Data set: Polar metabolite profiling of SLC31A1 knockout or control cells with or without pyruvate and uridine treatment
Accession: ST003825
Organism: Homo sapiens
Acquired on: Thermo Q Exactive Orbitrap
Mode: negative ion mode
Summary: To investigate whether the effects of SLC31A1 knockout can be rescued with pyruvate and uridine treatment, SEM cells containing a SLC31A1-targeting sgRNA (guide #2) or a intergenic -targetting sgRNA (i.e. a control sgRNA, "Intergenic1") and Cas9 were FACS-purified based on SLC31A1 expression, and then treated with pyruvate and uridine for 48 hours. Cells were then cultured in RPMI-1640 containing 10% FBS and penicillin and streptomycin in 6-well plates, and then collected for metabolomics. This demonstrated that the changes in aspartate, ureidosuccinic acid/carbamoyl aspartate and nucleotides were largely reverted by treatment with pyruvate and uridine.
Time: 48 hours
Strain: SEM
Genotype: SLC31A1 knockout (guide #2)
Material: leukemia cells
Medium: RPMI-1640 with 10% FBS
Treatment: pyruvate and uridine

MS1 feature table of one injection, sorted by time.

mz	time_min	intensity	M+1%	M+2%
571.080	11.07	7.7e4	-	-
96.970	11.09	1.5e6	-	-
334.011	11.09	9.4e5	-	-
87.009	11.09	7.1e5	-	-
135.025	11.09	5.3e5	-	-
303.084	11.09	3.8e5	15	-
246.990	11.09	3.2e5	-	-
391.033	11.09	3.0e5	-	-
263.022	11.09	2.8e5	-	-
291.017	11.09	2.8e5	-	-
295.031	11.09	2.1e5	-	-
303.017	11.09	1.8e5	-	-
422.038	11.09	1.3e5	-	-
245.994	11.09	1.0e5	-	-
232.010	11.09	7.7e4	-	-
421.042	11.09	7.1e4	-	-
419.085	11.09	7.1e4	-	-
149.009	11.12	7.0e5	-	-
343.031	11.12	3.4e5	16	-
134.989	11.12	2.2e5	-	-
119.035	11.12	2.1e5	-	-
153.991	11.12	1.7e5	-	-
150.002	11.12	9.6e4	-	-
262.026	11.12	8.2e4	-	-
118.964	11.12	7.4e4	-	-
117.019	11.14	8.6e5	-	-
184.986	11.14	3.0e5	-	-
285.073	11.14	1.6e5	-	-
118.994	11.14	1.2e5	-	-
185.112	11.14	1.0e5	-	-
411.079	11.14	7.9e4	-	-
231.051	11.16	7.6e4	-	-
135.025	11.17	3.7e5	-	-
391.033	11.17	2.5e5	-	-
257.981	11.17	1.2e5	-	-
303.017	11.17	8.9e4	-	-
390.037	11.17	8.1e4	-	-
423.981	11.17	8.1e4	-	-
319.067	11.17	7.4e4	-	-
290.021	11.17	7.3e4	-	-
224.981	11.17	7.3e4	-	-
610.036	11.19	1.9e5	21	-
425.073	11.19	8.5e4	-	-
108.004	11.20	3.2e5	-	-
165.020	11.20	3.2e5	-	-
249.062	11.20	9.8e4	-	-
365.018	11.20	9.5e4	-	-
257.030	11.20	8.8e4	-	-
188.020	11.20	8.8e4	-	-
172.958	11.20	8.5e4	-	-
134.025	11.20	8.0e4	-	-
525.053	11.20	7.9e4	-	-
265.057	11.22	2.5e5	18	-
235.046	11.22	1.8e5	-	-
426.070	11.22	3.1e5	21	-
168.981	11.22	2.1e5	-	-
322.045	11.22	1.4e5	-	-
541.085	11.22	1.0e5	-	-
441.089	11.22	7.6e4	-	-
439.074	11.22	7.4e4	-	-
285.025	11.25	6.6e5	-	-
365.036	11.25	2.2e5	16	-
153.990	11.25	2.0e5	-	-
337.047	11.25	2.0e5	-	-
482.048	11.25	8.4e4	-	-
179.020	11.25	7.6e4	-	-
483.044	11.27	2.8e5	16	-
495.044	11.27	8.6e4	-	-
87.009	11.27	6.8e5	-	-
113.024	11.27	2.6e5	-	-
295.067	11.27	1.8e5	-	-
170.010	11.27	1.1e5	-	-
149.046	11.27	7.4e4	-	-
100.988	11.30	4.1e5	-	-
193.036	11.30	4.0e5	-	-
197.995	11.30	2.7e5	-	-
439.034	11.30	2.1e5	-	-
119.035	11.30	1.6e5	-	-
127.999	11.30	1.5e5	-	-
137.024	11.30	1.1e5	-	-
237.025	11.30	1.0e5	-	-
286.029	11.30	9.1e4	-	-
153.019	11.30	8.2e4	-	-
744.087	11.30	8.0e4	-	-
144.030	11.30	7.5e4	-	-
424.042	11.32	7.6e5	-	-
337.022	11.32	5.0e5	5	-
485.059	11.32	4.2e5	14	-
305.052	11.32	4.1e5	-	-
380.052	11.32	3.3e5	-	-
379.088	11.32	3.2e5	-	-
301.021	11.32	3.0e5	-	-
291.053	11.32	2.4e5	-	-
245.030	11.32	2.2e5	-	-
187.025	11.32	1.7e5	-	-
93.035	11.32	1.7e5	-	-
382.052	11.32	1.7e5	-	-
417.052	11.32	1.5e5	-	-
395.027	11.32	1.5e5	-	-
197.913	11.32	1.3e5	-	-
